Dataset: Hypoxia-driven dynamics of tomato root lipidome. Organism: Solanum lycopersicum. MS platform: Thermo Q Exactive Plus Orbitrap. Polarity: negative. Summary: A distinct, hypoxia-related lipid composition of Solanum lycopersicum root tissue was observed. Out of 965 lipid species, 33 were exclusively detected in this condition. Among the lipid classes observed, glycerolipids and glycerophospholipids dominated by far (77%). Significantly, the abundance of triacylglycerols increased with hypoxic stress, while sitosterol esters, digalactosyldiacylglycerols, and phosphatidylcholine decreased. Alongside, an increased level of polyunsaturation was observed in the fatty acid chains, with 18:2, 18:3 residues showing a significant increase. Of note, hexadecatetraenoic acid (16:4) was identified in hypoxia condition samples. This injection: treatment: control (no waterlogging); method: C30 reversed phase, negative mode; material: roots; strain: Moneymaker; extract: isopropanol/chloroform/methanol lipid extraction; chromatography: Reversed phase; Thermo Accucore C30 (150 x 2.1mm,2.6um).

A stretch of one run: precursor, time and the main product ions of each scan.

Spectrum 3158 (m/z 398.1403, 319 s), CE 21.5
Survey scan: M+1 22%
(87.989 45) (88.889 51) (99.924 799) (100.932 200)
(115.139 47) (115.919 360) (118.923 246) (144.922 533)
(163.033 225) (164.036 148) (206.022 47) (285.830 54)
(353.143 999)

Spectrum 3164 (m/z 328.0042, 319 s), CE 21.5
(127.919 24) (162.024 105) (163.029 77) (164.021 61)
(164.035 35) (165.026 54) (165.978 999) (166.031 22)
(275.780 24) (328.005 265)

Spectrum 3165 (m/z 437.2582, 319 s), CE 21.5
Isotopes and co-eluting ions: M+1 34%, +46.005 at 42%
(112.984 16) (152.985 53) (163.033 33) (248.037 17)
(283.264 90) (293.272 16) (302.256 15) (346.834 15)
(361.000 16) (392.983 24) (434.165 17) (437.258 999)

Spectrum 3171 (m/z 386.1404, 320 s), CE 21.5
(74.091 105) (99.924 750) (100.932 158) (115.919 395)
(144.922 448) (163.032 673) (164.035 340) (217.104 100)
(238.021 110) (341.143 999) (358.240 625)

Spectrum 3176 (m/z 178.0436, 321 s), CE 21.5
(84.989 16) (131.060 19) (134.874 118) (134.987 43)
(145.039 31) (146.047 124) (161.889 21) (162.025 585)
(163.028 19) (174.010 19) (178.043 999)

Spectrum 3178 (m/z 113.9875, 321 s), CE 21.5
(68.994 999) (69.998 786) (97.930 778) (113.988 131)

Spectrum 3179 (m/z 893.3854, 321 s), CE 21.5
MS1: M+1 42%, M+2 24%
(100.932 225) (115.919 552) (158.974 999)

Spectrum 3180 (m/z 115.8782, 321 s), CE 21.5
(71.132 103) (99.924 999)

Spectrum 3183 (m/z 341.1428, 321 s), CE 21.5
(70.894 96) (70.898 40) (75.007 19) (84.924 16)
(89.924 25) (90.932 50) (102.932 24) (115.919 16)
(116.927 77) (146.122 17) (146.922 85) (147.921 18)
(148.938 26) (149.936 100) (160.985 18) (176.003 17)
(177.012 37) (178.019 58) (180.858 20) (192.928 69)
(193.925 56) (206.874 68) (207.872 50) (227.128 69)
(341.143 999)

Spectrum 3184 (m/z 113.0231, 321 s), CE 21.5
(68.994 999) (69.504 25)

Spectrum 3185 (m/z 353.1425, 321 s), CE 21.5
(51.043 26) (52.994 24) (69.066 557) (116.927 89)
(163.032 26) (338.138 24) (353.143 999)

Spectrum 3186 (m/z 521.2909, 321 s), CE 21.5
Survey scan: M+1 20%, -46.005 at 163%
(57.920 25) (57.922 65) (74.046 24) (158.974 41)
(163.032 86) (177.090 31) (202.035 28) (216.984 29)
(225.752 24) (299.025 86) (313.178 31) (331.188 64)
(339.232 47) (388.199 32) (405.005 29) (503.277 100)
(521.289 999)

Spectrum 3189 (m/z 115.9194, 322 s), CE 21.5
(99.924 115) (115.919 999)

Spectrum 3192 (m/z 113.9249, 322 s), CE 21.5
(68.994 148) (69.998 129) (97.930 114) (113.925 999)

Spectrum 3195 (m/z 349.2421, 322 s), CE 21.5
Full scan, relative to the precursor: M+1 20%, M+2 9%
(69.716 12) (69.721 41) (349.242 999)

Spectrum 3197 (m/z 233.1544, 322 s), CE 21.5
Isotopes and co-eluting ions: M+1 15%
(70.886 39) (83.049 13) (87.005 7) (188.942 12)
(229.112 9) (233.154 999)

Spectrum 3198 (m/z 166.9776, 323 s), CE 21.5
(57.975 6) (135.009 8) (166.981 999)

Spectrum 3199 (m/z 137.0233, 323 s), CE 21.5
(52.999 57) (93.033 970) (108.020 83) (137.023 999)

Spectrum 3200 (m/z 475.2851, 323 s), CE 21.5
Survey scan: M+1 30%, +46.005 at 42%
(75.875 9) (123.134 8) (163.032 60) (166.064 8)
(218.784 9) (457.272 12) (460.263 42) (475.285 999)

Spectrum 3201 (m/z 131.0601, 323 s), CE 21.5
(57.076 17) (69.039 487) (85.064 25) (87.044 81)
(98.938 38) (99.924 188) (113.925 797) (131.060 999)

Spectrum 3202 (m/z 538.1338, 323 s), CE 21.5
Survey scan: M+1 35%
(52.999 87) (64.899 80) (86.920 86) (97.947 93)
(99.924 827) (110.035 82) (158.975 143) (163.032 792)
(164.035 186) (179.104 76) (183.781 77) (199.850 733)
(200.858 999) (212.108 101) (248.177 79) (258.901 94)
(357.796 93) (379.158 411) (453.924 91) (462.940 88)

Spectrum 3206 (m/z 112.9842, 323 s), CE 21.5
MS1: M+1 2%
(68.994 999) (112.984 95)

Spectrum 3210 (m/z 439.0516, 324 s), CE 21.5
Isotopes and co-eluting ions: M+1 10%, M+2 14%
(68.994 41) (112.984 774) (148.126 23) (148.970 21)
(163.033 69) (175.875 25) (252.180 23) (285.214 25)
(325.059 999)

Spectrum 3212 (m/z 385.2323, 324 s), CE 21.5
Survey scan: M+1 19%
(53.986 12) (113.008 13) (147.055 40) (162.025 48)
(163.033 439) (223.741 12) (307.242 12) (323.250 21)
(351.246 21) (357.237 290) (385.232 999)

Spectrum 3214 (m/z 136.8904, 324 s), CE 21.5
(90.967 13) (93.033 305) (128.002 13) (136.891 999)

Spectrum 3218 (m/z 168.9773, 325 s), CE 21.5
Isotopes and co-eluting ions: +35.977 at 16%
(57.974 28) (97.064 38) (125.060 35) (125.096 338)
(159.956 32) (168.977 999)

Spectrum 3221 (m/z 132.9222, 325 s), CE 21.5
(100.932 100) (115.919 999) (116.920 42) (132.922 200)

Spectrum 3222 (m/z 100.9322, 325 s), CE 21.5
(99.924 228) (100.899 6) (100.925 171) (100.932 999)

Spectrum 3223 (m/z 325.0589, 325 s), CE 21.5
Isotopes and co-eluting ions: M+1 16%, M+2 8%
(161.017 8) (162.025 287) (163.032 143) (279.233 7)
(293.086 6) (325.059 999)

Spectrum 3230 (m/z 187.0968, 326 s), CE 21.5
(59.012 31) (99.924 59) (113.925 63) (115.919 37)
(125.096 472) (142.897 111) (143.070 35) (143.898 143)
(158.892 148) (159.893 155) (187.097 999)

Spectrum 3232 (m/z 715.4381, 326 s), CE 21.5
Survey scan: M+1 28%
(61.993 42) (88.104 41) (112.984 55) (158.975 63)
(163.033 455) (165.977 64) (357.163 75) (375.175 166)
(376.173 59) (431.202 150) (449.212 177) (619.661 50)
(715.437 999)

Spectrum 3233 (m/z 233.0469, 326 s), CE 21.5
(83.049 51) (114.938 26) (233.047 999)

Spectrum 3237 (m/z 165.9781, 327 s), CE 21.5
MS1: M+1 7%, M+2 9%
(57.974 8) (134.006 8) (165.978 999)

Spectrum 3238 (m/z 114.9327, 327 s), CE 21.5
(68.994 69) (97.930 102) (99.924 914) (114.933 999)

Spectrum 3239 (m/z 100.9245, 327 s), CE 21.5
(99.924 267) (100.898 7) (100.925 203) (100.932 999)

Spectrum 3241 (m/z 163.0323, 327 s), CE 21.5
(101.922 21) (117.918 18) (117.927 9) (118.923 50)
(118.991 53) (119.049 33) (119.923 10) (122.102 10)
(131.060 10) (163.033 999)

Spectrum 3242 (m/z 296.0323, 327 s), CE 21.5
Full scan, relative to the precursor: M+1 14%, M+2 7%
(103.023 7) (226.843 7) (296.032 999)

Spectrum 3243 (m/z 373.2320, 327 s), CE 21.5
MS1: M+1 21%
(54.915 12) (73.983 11) (147.055 43) (159.185 12)
(162.025 38) (163.033 379) (209.064 23) (311.251 17)
(345.237 205) (357.014 21) (373.232 999)

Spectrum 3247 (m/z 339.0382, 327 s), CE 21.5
(163.112 132) (176.004 316) (177.012 178) (248.826 186)
(321.207 69) (339.038 999)

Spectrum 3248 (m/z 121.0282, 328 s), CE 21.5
(94.028 38) (121.028 999)
